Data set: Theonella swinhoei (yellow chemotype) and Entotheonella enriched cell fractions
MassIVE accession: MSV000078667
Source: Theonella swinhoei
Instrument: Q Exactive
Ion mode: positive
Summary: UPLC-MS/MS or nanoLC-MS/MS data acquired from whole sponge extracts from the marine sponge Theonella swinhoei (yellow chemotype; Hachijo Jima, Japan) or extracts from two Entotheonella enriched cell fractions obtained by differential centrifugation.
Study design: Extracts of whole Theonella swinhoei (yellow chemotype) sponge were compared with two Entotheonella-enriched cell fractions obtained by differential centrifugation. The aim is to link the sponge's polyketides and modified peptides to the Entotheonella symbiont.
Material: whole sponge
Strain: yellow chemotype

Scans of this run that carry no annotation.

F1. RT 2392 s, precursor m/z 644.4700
211.977 <1.000>
193.966 <0.843>
324.101 <0.387>
323.094 <0.327>
306.091 <0.303>
242.002 <0.297>
149.023 <0.270>
288.080 <0.226>
269.997 <0.220>
338.132 <0.212>
285.992 <0.199>
175.133 <0.184>
165.971 <0.177>
212.980 <0.139>

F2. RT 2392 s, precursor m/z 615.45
319.011 <1.000>
344.990 <0.836>
149.023 <0.814>
341.992 <0.813>
342.991 <0.646>
263.058 <0.523>
321.007 <0.489>
316.014 <0.365>
350.092 <0.346>
249.042 <0.345>
306.102 <0.337>
317.012 <0.333>
457.115 <0.333>
291.088 <0.310>

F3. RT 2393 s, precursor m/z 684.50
149.023 <1.000>
175.133 <0.438>
457.264 <0.347>
359.028 <0.265>
372.893 <0.262>
195.084 <0.220>
383.885 <0.208>
233.175 <0.206>
157.122 <0.190>
382.878 <0.185>
227.200 <0.136>
389.160 <0.122>
285.009 <0.116>
416.147 <0.111>

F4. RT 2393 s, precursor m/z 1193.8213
413.266 <1.000>
301.141 <0.427>
149.023 <0.331>
414.269 <0.259>
189.016 <0.126>
150.027 <0.110>
171.005 <0.095>
302.144 <0.070>
167.034 <0.036>
151.028 <0.026>

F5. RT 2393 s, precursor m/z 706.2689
227.200 <1.000>
255.232 <0.975>
199.169 <0.782>
233.174 <0.613>
256.235 <0.143>
291.217 <0.125>
234.178 <0.103>
228.204 <0.095>
309.226 <0.090>
367.267 <0.067>
200.172 <0.063>
251.185 <0.063>
285.009 <0.051>
621.414 <0.051>

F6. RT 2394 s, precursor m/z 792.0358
149.023 <1.000>
357.208 <0.529>
505.225 <0.163>
375.219 <0.162>
358.211 <0.138>
339.197 <0.118>
150.027 <0.092>
167.034 <0.078>
506.229 <0.052>
211.977 <0.043>
376.221 <0.039>
115.076 <0.037>
117.091 <0.037>
340.200 <0.035>

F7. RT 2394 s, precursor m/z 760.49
329.177 <1.000>
310.158 <0.654>
308.142 <0.517>
347.188 <0.461>
311.163 <0.365>
240.081 <0.285>
254.095 <0.243>
268.111 <0.212>
212.049 <0.192>
226.065 <0.156>
259.190 <0.099>
195.084 <0.096>
312.172 <0.082>
309.149 <0.078>

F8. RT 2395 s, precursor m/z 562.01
235.976 <1.000>
413.266 <0.531>
117.091 <0.480>
149.023 <0.396>
253.987 <0.362>
175.133 <0.265>
249.992 <0.258>
211.977 <0.244>
280.974 <0.219>
288.080 <0.217>
266.958 <0.194>
246.034 <0.140>
165.971 <0.134>
301.140 <0.126>

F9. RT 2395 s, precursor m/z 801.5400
413.266 <1.000>
167.034 <0.520>
301.141 <0.249>
168.037 <0.127>
353.126 <0.056>
357.208 <0.047>
189.015 <0.037>
171.005 <0.034>

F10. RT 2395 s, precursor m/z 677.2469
284.295 <1.000>
233.175 <0.869>
285.298 <0.641>
227.201 <0.500>
288.290 <0.221>
348.102 <0.209>
235.977 <0.194>
393.298 <0.161>
291.215 <0.158>
367.269 <0.114>
251.184 <0.111>
309.227 <0.101>
271.226 <0.090>
234.178 <0.090>

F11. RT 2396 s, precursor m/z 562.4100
562.411 <1.000>
235.976 <1.000>
117.091 <0.995>
413.266 <0.592>
175.133 <0.540>
227.201 <0.499>
171.099 <0.437>
253.987 <0.380>
149.023 <0.375>
173.078 <0.348>
171.137 <0.321>
133.086 <0.275>
157.122 <0.259>
280.974 <0.232>

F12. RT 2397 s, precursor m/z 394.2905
149.023 <1.000>
150.027 <0.558>
71.086 <0.143>
57.071 <0.119>
151.028 <0.071>
72.090 <0.041>
167.034 <0.028>
58.074 <0.026>

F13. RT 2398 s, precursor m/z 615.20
319.011 <1.000>
341.992 <0.761>
149.023 <0.737>
344.990 <0.708>
342.991 <0.686>
307.100 <0.468>
316.013 <0.456>
263.057 <0.454>
317.011 <0.392>
457.114 <0.390>
321.006 <0.386>
306.101 <0.340>
324.979 <0.334>
196.974 <0.312>

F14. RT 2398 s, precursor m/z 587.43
149.023 <1.000>
179.064 <0.783>
175.133 <0.679>
157.122 <0.373>
353.127 <0.311>
317.181 <0.292>
413.265 <0.280>
357.209 <0.279>
227.200 <0.261>
233.174 <0.261>
447.185 <0.227>
331.121 <0.174>
228.204 <0.173>
329.052 <0.173>

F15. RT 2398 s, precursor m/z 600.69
330.123 <1.000>
217.998 <0.566>
341.993 <0.505>
175.133 <0.479>
229.009 <0.436>
329.050 <0.416>
331.049 <0.348>
442.247 <0.342>
330.054 <0.329>
316.013 <0.285>
443.176 <0.281>
442.178 <0.280>
426.253 <0.265>
322.024 <0.254>

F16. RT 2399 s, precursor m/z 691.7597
233.175 <1.000>
372.895 <0.462>
413.266 <0.429>
268.100 <0.343>
467.239 <0.327>
382.877 <0.312>
383.886 <0.227>
291.217 <0.210>
356.899 <0.198>
485.019 <0.153>
251.184 <0.133>
301.141 <0.132>
328.902 <0.130>
309.227 <0.128>

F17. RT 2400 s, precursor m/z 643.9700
211.977 <1.000>
193.966 <0.819>
324.101 <0.347>
306.091 <0.291>
323.094 <0.291>
242.002 <0.261>
338.132 <0.230>
269.996 <0.229>
288.080 <0.220>
285.992 <0.205>
165.971 <0.190>
149.023 <0.146>
262.102 <0.138>
175.133 <0.137>

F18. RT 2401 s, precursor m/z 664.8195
227.200 <1.000>
199.169 <0.987>
149.023 <0.461>
175.133 <0.345>
359.028 <0.330>
228.204 <0.232>
200.173 <0.160>
157.122 <0.134>
233.174 <0.126>
285.010 <0.079>
495.264 <0.071>
225.043 <0.059>
299.061 <0.057>
383.885 <0.054>

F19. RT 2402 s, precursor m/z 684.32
149.023 <1.000>
457.264 <0.768>
175.133 <0.536>
195.084 <0.458>
372.893 <0.316>
389.160 <0.268>
359.028 <0.264>
233.174 <0.251>
383.885 <0.222>
458.267 <0.219>
157.122 <0.213>
416.147 <0.213>
382.877 <0.195>
199.169 <0.168>

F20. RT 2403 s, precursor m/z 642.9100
211.977 <1.000>
193.966 <0.872>
324.101 <0.347>
306.091 <0.328>
323.094 <0.313>
242.002 <0.264>
338.132 <0.238>
285.992 <0.216>
269.997 <0.211>
149.023 <0.206>
288.080 <0.189>
165.971 <0.155>
262.102 <0.151>
255.962 <0.136>

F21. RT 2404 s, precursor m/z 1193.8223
413.266 <1.000>
149.023 <0.582>
301.141 <0.447>
414.269 <0.233>
150.027 <0.186>
189.016 <0.128>
171.005 <0.097>
302.144 <0.069>
167.034 <0.066>
151.028 <0.046>
357.209 <0.030>
168.037 <0.028>
415.273 <0.020>

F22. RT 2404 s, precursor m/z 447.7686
71.086 <1.000>
211.977 <0.537>
193.966 <0.323>
149.023 <0.207>
105.034 <0.146>
242.002 <0.111>
73.048 <0.085>
91.058 <0.082>
269.997 <0.080>
226.008 <0.074>
323.094 <0.074>
207.065 <0.069>
165.971 <0.069>
288.080 <0.067>

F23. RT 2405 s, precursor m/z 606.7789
229.009 <1.000>
227.200 <0.914>
353.127 <0.828>
171.138 <0.743>
149.023 <0.379>
335.116 <0.369>
227.013 <0.345>
199.169 <0.341>
359.014 <0.300>
241.002 <0.209>
222.991 <0.195>
357.018 <0.166>
175.133 <0.144>
354.130 <0.135>

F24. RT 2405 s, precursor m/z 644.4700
211.977 <1.000>
193.966 <0.789>
324.101 <0.301>
306.090 <0.277>
323.093 <0.275>
242.003 <0.241>
338.133 <0.229>
269.997 <0.209>
288.080 <0.196>
165.971 <0.188>
285.992 <0.186>
149.023 <0.172>
262.101 <0.126>
226.008 <0.125>

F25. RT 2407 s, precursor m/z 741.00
329.177 <1.000>
211.977 <0.864>
310.158 <0.747>
477.193 <0.687>
413.266 <0.487>
193.966 <0.426>
347.188 <0.383>
167.034 <0.335>
311.164 <0.323>
308.142 <0.320>
175.133 <0.317>
242.002 <0.288>
299.061 <0.277>
330.180 <0.226>

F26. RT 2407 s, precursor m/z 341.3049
57.071 <1.000>
71.086 <0.891>
85.102 <0.510>
95.086 <0.413>
81.070 <0.323>
57.034 <0.298>
69.071 <0.261>
83.086 <0.260>
109.102 <0.242>
97.102 <0.193>
341.304 <0.137>
67.055 <0.132>
89.060 <0.121>
55.055 <0.120>

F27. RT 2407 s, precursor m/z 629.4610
175.133 <1.000>
227.200 <0.807>
355.070 <0.762>
285.009 <0.452>
233.175 <0.434>
249.956 <0.416>
357.018 <0.385>
227.013 <0.358>
211.976 <0.355>
299.061 <0.334>
356.070 <0.301>
359.027 <0.289>
223.064 <0.240>
413.266 <0.229>

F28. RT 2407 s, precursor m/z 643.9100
211.977 <1.000>
193.966 <0.760>
324.100 <0.324>
323.094 <0.298>
242.002 <0.270>
306.090 <0.267>
269.997 <0.233>
288.080 <0.204>
285.991 <0.190>
338.132 <0.179>
165.971 <0.161>
212.980 <0.128>
149.023 <0.119>
288.008 <0.112>

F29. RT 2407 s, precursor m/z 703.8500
149.023 <1.000>
175.133 <0.522>
157.122 <0.226>
150.027 <0.212>
233.175 <0.203>
355.068 <0.100>
359.028 <0.095>
285.009 <0.083>
299.061 <0.073>
167.033 <0.070>
176.136 <0.062>
329.177 <0.062>
159.138 <0.054>
360.027 <0.031>

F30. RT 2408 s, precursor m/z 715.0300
175.133 <1.000>
149.023 <0.878>
233.174 <0.401>
157.122 <0.381>
227.200 <0.173>
176.136 <0.112>
159.138 <0.098>
679.455 <0.097>
167.034 <0.095>
563.377 <0.091>
291.215 <0.088>
323.166 <0.085>
341.177 <0.081>
416.145 <0.080>

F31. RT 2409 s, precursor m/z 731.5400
233.174 <1.000>
729.511 <0.895>
679.460 <0.349>
563.376 <0.289>
329.176 <0.276>
291.216 <0.244>
310.158 <0.236>
322.158 <0.230>
621.417 <0.228>
341.306 <0.226>
505.334 <0.224>
447.292 <0.218>
413.266 <0.214>
477.193 <0.188>

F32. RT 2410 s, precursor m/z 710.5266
233.174 <1.000>
322.169 <0.295>
227.200 <0.293>
291.216 <0.240>
199.169 <0.224>
340.180 <0.185>
320.255 <0.179>
228.204 <0.154>
323.168 <0.153>
341.177 <0.150>
413.265 <0.140>
255.231 <0.137>
309.226 <0.120>
234.177 <0.115>

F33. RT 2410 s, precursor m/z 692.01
233.174 <1.000>
372.893 <0.622>
413.265 <0.550>
268.100 <0.479>
382.878 <0.453>
383.885 <0.375>
467.238 <0.359>
485.019 <0.261>
356.899 <0.239>
502.899 <0.220>
291.216 <0.205>
495.004 <0.187>
328.904 <0.178>
256.946 <0.176>

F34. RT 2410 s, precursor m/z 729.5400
175.133 <1.000>
233.175 <0.485>
157.122 <0.364>
179.107 <0.214>
413.265 <0.151>
291.216 <0.114>
329.177 <0.103>
176.136 <0.094>
341.305 <0.091>
159.138 <0.087>
227.201 <0.086>
151.075 <0.084>
563.376 <0.079>
234.178 <0.078>

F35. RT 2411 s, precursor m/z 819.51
211.976 <1.000>
193.966 <0.657>
429.261 <0.500>
323.093 <0.492>
242.002 <0.423>
306.090 <0.397>
324.100 <0.386>
285.991 <0.325>
175.133 <0.244>
319.010 <0.240>
288.080 <0.222>
269.997 <0.216>
344.990 <0.215>
305.082 <0.208>

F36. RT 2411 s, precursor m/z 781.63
393.297 <1.000>
413.266 <0.499>
167.034 <0.167>
301.140 <0.133>
281.171 <0.040>

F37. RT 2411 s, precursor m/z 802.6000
413.266 <1.000>
301.140 <0.291>
414.269 <0.208>
167.034 <0.087>
189.016 <0.055>
302.144 <0.036>
357.207 <0.035>
171.005 <0.033>
168.037 <0.028>
353.126 <0.024>

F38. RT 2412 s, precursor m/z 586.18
175.133 <1.000>
227.200 <0.746>
233.175 <0.334>
357.209 <0.257>
317.180 <0.161>
413.267 <0.160>
228.204 <0.159>
447.188 <0.154>
584.486 <0.153>
329.052 <0.118>
331.120 <0.118>
330.123 <0.103>
344.990 <0.101>
375.218 <0.096>

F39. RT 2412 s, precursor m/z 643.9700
211.977 <1.000>
193.966 <0.730>
324.101 <0.321>
242.002 <0.279>
323.094 <0.278>
306.090 <0.277>
269.997 <0.213>
288.080 <0.208>
285.992 <0.200>
338.132 <0.190>
165.971 <0.175>
149.023 <0.169>
175.133 <0.134>
255.963 <0.133>

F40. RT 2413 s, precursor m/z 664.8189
227.200 <1.000>
199.169 <0.938>
149.023 <0.468>
359.028 <0.378>
175.133 <0.326>
228.204 <0.205>
200.173 <0.156>
255.231 <0.151>
157.122 <0.127>
171.138 <0.115>
233.175 <0.111>
383.885 <0.093>
285.009 <0.081>
495.266 <0.077>

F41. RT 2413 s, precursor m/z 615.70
319.011 <1.000>
344.990 <0.872>
149.023 <0.784>
342.990 <0.651>
263.058 <0.601>
321.006 <0.530>
307.099 <0.438>
341.992 <0.437>
346.986 <0.416>
317.011 <0.387>
326.979 <0.381>
337.021 <0.378>
235.026 <0.359>
351.089 <0.319>

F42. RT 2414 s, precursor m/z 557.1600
167.034 <1.000>
168.069 <0.483>
175.133 <0.357>
274.013 <0.279>
413.266 <0.225>
230.024 <0.162>
157.122 <0.118>
270.954 <0.112>
233.174 <0.111>
292.024 <0.099>
342.990 <0.093>
341.993 <0.090>
275.019 <0.084>
317.012 <0.083>

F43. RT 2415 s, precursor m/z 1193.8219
413.266 <1.000>
301.141 <0.464>
149.023 <0.369>
414.269 <0.255>
189.016 <0.137>
150.027 <0.107>
171.005 <0.095>
302.144 <0.069>
167.034 <0.041>
357.208 <0.033>
151.028 <0.028>
415.272 <0.022>

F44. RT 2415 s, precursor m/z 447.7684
71.086 <1.000>
211.976 <0.447>
193.966 <0.340>
149.023 <0.297>
73.047 <0.169>
207.065 <0.156>
105.034 <0.144>
242.003 <0.100>
91.058 <0.098>
288.079 <0.082>
269.997 <0.071>
329.177 <0.071>
323.095 <0.065>
244.019 <0.061>

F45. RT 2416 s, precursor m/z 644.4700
211.977 <1.000>
193.966 <0.745>
324.101 <0.333>
306.091 <0.311>
242.002 <0.273>
323.093 <0.270>
338.133 <0.245>
149.023 <0.222>
288.080 <0.218>
285.992 <0.204>
269.997 <0.200>
165.971 <0.172>
226.007 <0.156>
262.101 <0.126>

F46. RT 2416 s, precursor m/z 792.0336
149.023 <1.000>
357.208 <0.588>
375.219 <0.167>
505.225 <0.158>
339.197 <0.145>
358.212 <0.133>
150.027 <0.079>
167.034 <0.073>
506.228 <0.052>
353.127 <0.035>
340.201 <0.034>
376.222 <0.032>
329.050 <0.031>
344.990 <0.026>

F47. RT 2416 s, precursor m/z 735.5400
233.175 <1.000>
251.000 <0.560>
341.305 <0.362>
252.997 <0.306>
291.216 <0.226>
234.178 <0.139>
359.025 <0.133>
309.227 <0.128>
465.244 <0.125>
355.069 <0.108>
329.004 <0.107>
327.007 <0.107>
416.146 <0.106>
227.013 <0.103>

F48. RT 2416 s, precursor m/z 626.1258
149.023 <1.000>
227.200 <0.557>
175.133 <0.413>
355.070 <0.228>
249.956 <0.213>
211.976 <0.203>
157.122 <0.200>
285.009 <0.186>
383.887 <0.139>
233.175 <0.135>
359.028 <0.133>
299.061 <0.130>
193.965 <0.092>
167.034 <0.090>

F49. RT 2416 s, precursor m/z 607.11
227.200 <1.000>
171.138 <0.728>
229.009 <0.589>
353.127 <0.433>
149.023 <0.291>
227.013 <0.208>
359.013 <0.193>
335.115 <0.172>
175.133 <0.136>
241.001 <0.113>
228.204 <0.111>
319.012 <0.098>
222.991 <0.097>
357.018 <0.094>

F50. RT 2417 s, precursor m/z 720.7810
233.175 <1.000>
413.266 <0.326>
291.215 <0.245>
679.460 <0.159>
563.377 <0.137>
621.415 <0.136>
505.335 <0.131>
227.200 <0.121>
367.269 <0.113>
234.178 <0.109>
447.292 <0.105>
389.251 <0.099>
251.185 <0.098>
393.297 <0.096>

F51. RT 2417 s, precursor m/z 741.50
329.177 <1.000>
211.977 <0.835>
310.159 <0.721>
413.266 <0.694>
175.133 <0.668>
477.193 <0.608>
193.966 <0.388>
347.188 <0.351>
233.175 <0.313>
308.141 <0.284>
311.164 <0.282>
242.002 <0.280>
311.294 <0.265>
299.061 <0.248>

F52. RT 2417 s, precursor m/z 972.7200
227.200 <1.000>
357.208 <0.269>
329.177 <0.240>
477.193 <0.173>
505.224 <0.159>
580.410 <0.158>
233.174 <0.146>
228.204 <0.144>
344.991 <0.133>
319.010 <0.133>
342.990 <0.133>
569.240 <0.112>
317.011 <0.103>
347.187 <0.096>

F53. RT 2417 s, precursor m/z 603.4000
353.127 <1.000>
149.023 <0.558>
330.123 <0.473>
335.116 <0.444>
319.011 <0.441>
217.998 <0.431>
342.991 <0.430>
344.990 <0.425>
218.995 <0.423>
331.120 <0.398>
307.099 <0.303>
317.011 <0.271>
175.133 <0.239>
263.057 <0.239>

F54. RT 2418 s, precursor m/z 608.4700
227.200 <1.000>
171.138 <0.761>
229.009 <0.563>
149.023 <0.260>
227.013 <0.178>
359.014 <0.166>
228.204 <0.151>
311.294 <0.101>
353.127 <0.096>
172.141 <0.095>
355.069 <0.081>
175.133 <0.079>
266.959 <0.076>
357.018 <0.074>

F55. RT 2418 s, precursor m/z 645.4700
211.977 <1.000>
193.966 <0.697>
324.100 <0.305>
242.002 <0.270>
323.093 <0.252>
306.090 <0.252>
149.023 <0.236>
269.997 <0.199>
288.080 <0.196>
165.971 <0.176>
285.992 <0.170>
175.133 <0.167>
338.132 <0.166>
212.980 <0.140>

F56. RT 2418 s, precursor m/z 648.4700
233.174 <1.000>
295.997 <0.708>
211.976 <0.555>
249.992 <0.506>
324.101 <0.419>
306.091 <0.403>
193.966 <0.322>
364.095 <0.320>
418.217 <0.317>
476.222 <0.303>
323.093 <0.293>
252.008 <0.286>
320.069 <0.272>
268.003 <0.260>

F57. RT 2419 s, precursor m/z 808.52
149.023 <1.000>
341.993 <0.955>
342.991 <0.851>
317.011 <0.611>
316.014 <0.611>
319.011 <0.586>
307.100 <0.539>
437.105 <0.490>
324.980 <0.485>
344.990 <0.479>
306.102 <0.457>
350.092 <0.426>
351.089 <0.419>
289.089 <0.360>

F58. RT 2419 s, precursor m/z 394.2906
149.023 <1.000>
150.027 <0.559>
71.086 <0.147>
57.071 <0.117>
151.028 <0.070>
72.090 <0.040>
58.074 <0.026>
167.034 <0.020>

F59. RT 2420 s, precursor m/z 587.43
175.133 <1.000>
149.023 <0.831>
157.122 <0.421>
233.175 <0.291>
357.208 <0.227>
179.064 <0.217>
227.201 <0.139>
317.179 <0.138>
413.264 <0.129>
353.126 <0.115>
218.995 <0.111>
331.120 <0.105>
176.136 <0.104>
447.184 <0.097>

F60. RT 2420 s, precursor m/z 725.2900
227.200 <1.000>
199.169 <0.844>
255.232 <0.475>
233.175 <0.431>
311.294 <0.189>
228.204 <0.158>
200.173 <0.129>
335.166 <0.122>
291.216 <0.109>
256.235 <0.095>
413.266 <0.092>
334.169 <0.065>
393.297 <0.060>
342.990 <0.049>

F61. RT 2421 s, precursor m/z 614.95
319.011 <1.000>
342.990 <0.763>
149.023 <0.705>
344.990 <0.683>
307.100 <0.529>
341.993 <0.517>
324.979 <0.500>
263.057 <0.487>
437.106 <0.405>
321.007 <0.390>
317.010 <0.386>
326.979 <0.341>
457.116 <0.330>
249.042 <0.327>

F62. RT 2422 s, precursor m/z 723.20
227.200 <1.000>
199.169 <0.835>
175.133 <0.789>
255.232 <0.476>
171.138 <0.401>
233.175 <0.336>
157.122 <0.284>
413.266 <0.120>
228.204 <0.087>
159.138 <0.079>
291.216 <0.076>
176.136 <0.071>
167.034 <0.065>
311.294 <0.061>

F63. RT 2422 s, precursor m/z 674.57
149.023 <1.000>
284.295 <0.743>
285.298 <0.154>
150.027 <0.105>
167.034 <0.096>
175.133 <0.069>
227.201 <0.034>
430.217 <0.023>
157.122 <0.022>
342.989 <0.020>

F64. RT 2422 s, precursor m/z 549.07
221.961 <1.000>
266.958 <0.712>
239.971 <0.617>
288.081 <0.163>
283.961 <0.140>
248.948 <0.132>
211.977 <0.126>
181.966 <0.123>
165.971 <0.122>
265.955 <0.095>
222.965 <0.085>
246.034 <0.081>
149.024 <0.071>
208.018 <0.070>

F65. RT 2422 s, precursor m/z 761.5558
393.297 <1.000>
329.177 <0.173>
354.336 <0.165>
310.159 <0.089>
308.143 <0.089>
347.188 <0.072>
311.165 <0.051>
330.180 <0.045>
175.133 <0.041>
211.977 <0.036>
281.172 <0.036>
372.347 <0.033>
240.081 <0.030>
355.342 <0.029>

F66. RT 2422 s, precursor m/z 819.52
211.977 <1.000>
193.966 <0.770>
323.094 <0.527>
306.090 <0.489>
429.261 <0.476>
242.002 <0.451>
324.100 <0.409>
285.992 <0.300>
338.133 <0.293>
288.080 <0.289>
319.011 <0.282>
344.990 <0.254>
418.216 <0.252>
262.101 <0.239>

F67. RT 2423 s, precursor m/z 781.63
393.297 <1.000>
413.266 <0.445>
167.034 <0.147>
301.141 <0.098>
281.171 <0.037>
168.037 <0.028>

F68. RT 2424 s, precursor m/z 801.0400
167.034 <1.000>
413.266 <0.662>
301.141 <0.233>
168.037 <0.091>
353.126 <0.062>
730.959 <0.049>
683.261 <0.044>
357.206 <0.041>
280.731 <0.040>
291.288 <0.036>
237.029 <0.035>

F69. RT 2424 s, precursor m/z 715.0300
175.133 <1.000>
149.023 <0.704>
233.174 <0.440>
157.122 <0.383>
227.201 <0.276>
621.413 <0.101>
176.136 <0.098>
159.138 <0.094>
229.008 <0.092>
416.147 <0.086>
563.379 <0.082>
679.458 <0.080>
291.216 <0.079>
505.333 <0.067>

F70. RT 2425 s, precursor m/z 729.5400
175.133 <1.000>
233.174 <0.435>
157.122 <0.404>
291.216 <0.100>
176.137 <0.092>
159.138 <0.078>
310.158 <0.072>
179.107 <0.065>
329.175 <0.061>
341.304 <0.061>
227.200 <0.059>
477.192 <0.056>
413.265 <0.054>
167.034 <0.054>

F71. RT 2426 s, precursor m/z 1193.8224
413.266 <1.000>
149.023 <0.680>
301.141 <0.459>
414.269 <0.265>
150.027 <0.217>
189.016 <0.122>
171.005 <0.096>
302.144 <0.075>
167.034 <0.070>
151.028 <0.053>
168.037 <0.028>
415.272 <0.021>
357.209 <0.020>

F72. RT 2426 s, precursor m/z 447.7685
71.086 <1.000>
211.976 <0.506>
193.966 <0.331>
149.023 <0.241>
242.002 <0.142>
105.034 <0.141>
73.047 <0.103>
91.058 <0.091>
207.065 <0.081>
165.971 <0.077>
323.094 <0.077>
269.998 <0.075>
226.008 <0.072>
212.980 <0.068>

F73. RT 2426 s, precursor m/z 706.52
227.200 <1.000>
199.169 <0.831>
255.232 <0.502>
233.175 <0.262>
228.204 <0.101>
200.173 <0.079>
256.235 <0.070>
291.216 <0.050>
359.028 <0.048>
234.178 <0.039>
309.228 <0.038>
299.060 <0.035>
355.067 <0.034>
462.189 <0.031>

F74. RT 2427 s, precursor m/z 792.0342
149.023 <1.000>
357.208 <0.583>
375.219 <0.186>
505.224 <0.176>
339.197 <0.146>
358.211 <0.119>
150.027 <0.091>
167.034 <0.076>
506.228 <0.051>
329.050 <0.042>
376.222 <0.040>
617.349 <0.032>
353.127 <0.032>
319.011 <0.032>

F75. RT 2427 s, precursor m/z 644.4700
211.977 <1.000>
193.966 <0.829>
323.093 <0.294>
324.100 <0.290>
242.002 <0.274>
306.090 <0.246>
338.133 <0.210>
269.997 <0.209>
288.080 <0.205>
285.991 <0.162>
165.971 <0.147>
149.023 <0.146>
226.008 <0.133>
262.101 <0.111>

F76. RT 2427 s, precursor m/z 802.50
413.266 <1.000>
301.141 <0.311>
414.269 <0.217>
167.034 <0.118>
189.016 <0.049>
168.037 <0.040>
302.145 <0.034>
171.006 <0.031>
353.127 <0.025>
357.207 <0.020>

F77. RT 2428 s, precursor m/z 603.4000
353.127 <1.000>
335.116 <0.409>
330.123 <0.304>
149.023 <0.297>
217.998 <0.278>
241.002 <0.170>
319.011 <0.164>
344.991 <0.162>
341.993 <0.155>
222.991 <0.153>
331.122 <0.147>
483.132 <0.136>
342.991 <0.123>
175.133 <0.110>

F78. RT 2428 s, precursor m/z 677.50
284.294 <1.000>
285.298 <0.696>
233.174 <0.138>
286.301 <0.098>
227.200 <0.087>
348.102 <0.070>
235.977 <0.056>
288.289 <0.054>
291.213 <0.029>
393.297 <0.029>
234.178 <0.023>
266.959 <0.023>
251.184 <0.022>
253.987 <0.021>

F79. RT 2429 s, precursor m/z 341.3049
57.071 <1.000>
71.086 <0.962>
85.102 <0.577>
95.086 <0.419>
57.034 <0.284>
69.071 <0.277>
81.070 <0.269>
99.008 <0.234>
83.086 <0.228>
97.102 <0.208>
109.101 <0.199>
67.055 <0.165>
55.055 <0.121>
341.303 <0.111>

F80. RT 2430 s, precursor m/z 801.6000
413.266 <1.000>
167.034 <0.276>
301.141 <0.270>
168.037 <0.059>
353.125 <0.045>
189.016 <0.043>
357.208 <0.032>
335.115 <0.030>
171.006 <0.028>

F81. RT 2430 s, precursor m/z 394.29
149.023 <1.000>
150.027 <0.548>
71.086 <0.148>
57.071 <0.107>
151.028 <0.074>
72.090 <0.040>
58.074 <0.029>
167.034 <0.022>

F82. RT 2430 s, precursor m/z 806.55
413.266 <1.000>
414.269 <0.930>
301.141 <0.389>
415.272 <0.196>
302.144 <0.192>
341.992 <0.127>
316.013 <0.102>
189.016 <0.082>
350.091 <0.074>
306.102 <0.064>
436.108 <0.054>
342.991 <0.051>
171.005 <0.046>
324.112 <0.040>

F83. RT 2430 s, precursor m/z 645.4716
211.977 <1.000>
193.966 <0.598>
149.023 <0.331>
324.100 <0.296>
242.002 <0.253>
323.094 <0.241>
306.090 <0.214>
212.980 <0.196>
288.080 <0.188>
175.133 <0.178>
269.997 <0.173>
165.971 <0.163>
285.992 <0.146>
338.132 <0.129>

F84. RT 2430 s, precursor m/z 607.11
229.009 <1.000>
227.200 <0.913>
171.138 <0.737>
353.127 <0.732>
227.013 <0.421>
149.023 <0.346>
335.116 <0.343>
359.014 <0.299>
241.002 <0.208>
354.130 <0.170>
357.018 <0.163>
222.991 <0.157>
175.133 <0.129>
371.008 <0.090>

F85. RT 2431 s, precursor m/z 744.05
413.266 <1.000>
175.133 <0.922>
329.177 <0.445>
233.175 <0.417>
211.977 <0.383>
157.122 <0.372>
414.270 <0.318>
301.141 <0.273>
310.158 <0.259>
299.062 <0.253>
311.294 <0.224>
227.201 <0.216>
193.966 <0.169>
308.142 <0.169>

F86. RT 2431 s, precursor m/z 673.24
284.294 <1.000>
149.023 <0.705>
285.298 <0.131>
167.034 <0.063>
150.027 <0.045>
175.133 <0.029>
227.200 <0.026>

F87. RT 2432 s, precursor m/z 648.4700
149.023 <1.000>
175.133 <0.436>
157.122 <0.202>
233.174 <0.164>
211.976 <0.154>
295.998 <0.117>
256.263 <0.099>
167.034 <0.098>
193.966 <0.091>
249.992 <0.089>
306.090 <0.088>
324.102 <0.078>
323.094 <0.063>
307.098 <0.062>

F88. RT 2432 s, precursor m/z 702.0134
310.310 <1.000>
233.175 <0.539>
329.177 <0.431>
359.027 <0.417>
355.070 <0.385>
299.062 <0.291>
312.327 <0.289>
285.009 <0.223>
311.317 <0.206>
227.200 <0.193>
328.179 <0.167>
347.188 <0.151>
223.063 <0.121>
413.266 <0.113>

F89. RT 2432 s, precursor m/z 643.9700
211.977 <1.000>
193.966 <0.773>
324.100 <0.354>
323.094 <0.314>
306.091 <0.275>
242.002 <0.260>
338.132 <0.260>
269.996 <0.254>
285.991 <0.192>
288.080 <0.175>
149.023 <0.169>
165.971 <0.159>
262.101 <0.138>
212.981 <0.129>

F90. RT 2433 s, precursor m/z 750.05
227.200 <1.000>
233.175 <0.556>
255.232 <0.496>
393.297 <0.410>
324.174 <0.161>
343.193 <0.160>
291.216 <0.153>
491.208 <0.124>
737.502 <0.121>
679.461 <0.116>
211.977 <0.113>
621.418 <0.108>
340.357 <0.092>
322.158 <0.090>

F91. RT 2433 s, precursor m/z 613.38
105.034 <1.000>
342.990 <0.497>
149.023 <0.430>
319.011 <0.421>
344.990 <0.376>
317.011 <0.315>
307.100 <0.311>
341.993 <0.297>
324.980 <0.269>
263.057 <0.259>
326.980 <0.237>
351.089 <0.219>
289.089 <0.219>
238.964 <0.200>
